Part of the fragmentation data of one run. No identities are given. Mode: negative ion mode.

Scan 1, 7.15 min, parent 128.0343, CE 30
58.2462 1
82.0282 2
128.0342 100

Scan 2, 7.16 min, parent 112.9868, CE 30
51.7814 37
68.9944 100
85.0281 98
95.0970 38

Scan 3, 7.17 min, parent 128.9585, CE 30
51.8595 63
52.7458 49
57.0336 95
67.0178 100
126.2632 62

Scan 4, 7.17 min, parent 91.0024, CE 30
53.9723 100
75.5573 91
79.2801 97

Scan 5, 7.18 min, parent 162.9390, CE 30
61.9870 100

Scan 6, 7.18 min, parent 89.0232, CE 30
55.6606 9
59.0124 34
71.0126 18
84.8377 11
89.0231 100

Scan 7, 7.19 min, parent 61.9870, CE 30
61.9870 100

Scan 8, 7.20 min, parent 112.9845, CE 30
53.7495 47
59.2389 43
68.9947 67
74.5704 42
85.0284 100

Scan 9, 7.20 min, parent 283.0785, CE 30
61.9870 100
112.9843 2
218.8371 3

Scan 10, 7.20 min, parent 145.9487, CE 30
55.0197 6
55.8259 6
61.2869 7
61.9870 100
85.3023 6

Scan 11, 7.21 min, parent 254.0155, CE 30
61.9870 100
176.9157 1

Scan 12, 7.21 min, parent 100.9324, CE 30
73.0281 10
100.9324 100

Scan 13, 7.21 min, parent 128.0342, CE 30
66.5229 1
80.4330 1
82.0284 2
96.3244 1
128.0342 100

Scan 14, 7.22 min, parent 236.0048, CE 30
61.9870 100
142.9977 12

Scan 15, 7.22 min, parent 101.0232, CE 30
59.0126 56
73.0283 100
76.0661 39
101.0234 94

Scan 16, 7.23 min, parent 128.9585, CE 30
67.0176 100
77.9489 48

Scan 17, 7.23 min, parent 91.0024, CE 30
72.3840 100

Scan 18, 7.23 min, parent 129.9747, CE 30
61.9870 100
76.1989 4

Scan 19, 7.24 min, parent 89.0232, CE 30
51.8662 12
59.0125 82
71.0126 18
89.0232 100

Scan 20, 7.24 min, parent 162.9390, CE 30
61.9870 100

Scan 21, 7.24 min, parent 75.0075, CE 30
54.6175 3
56.8878 2
67.9971 3
72.8428 3
72.9918 5
75.0075 100

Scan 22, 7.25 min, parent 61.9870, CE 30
61.9870 100

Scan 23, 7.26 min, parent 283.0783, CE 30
61.9871 100
112.9847 2
151.0253 50

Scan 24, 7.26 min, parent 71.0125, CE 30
50.1738 4
55.4238 4
58.1118 5
71.0126 100

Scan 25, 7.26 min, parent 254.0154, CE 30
61.9870 100

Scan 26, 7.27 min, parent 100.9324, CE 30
55.0177 6
59.0125 9
73.0280 5
100.9324 100

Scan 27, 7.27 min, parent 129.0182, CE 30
57.0333 30
67.0176 100
101.0383 27
110.1086 24

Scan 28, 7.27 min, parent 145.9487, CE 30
54.4316 10
59.5284 8
61.9871 100
115.1626 8

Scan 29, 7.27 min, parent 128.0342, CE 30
63.8484 1
71.6401 1
82.0286 2
128.0343 100

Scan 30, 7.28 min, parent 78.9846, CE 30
63.9611 100
78.9847 10

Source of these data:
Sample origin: Arabidopsis thaliana
MS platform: Thermo Q Exactive HF hybrid Orbitrap
Material: plant tissue
Method: HILIC amide, negative mode
Project: Arabidopsis Nit1 knockout metabolomics
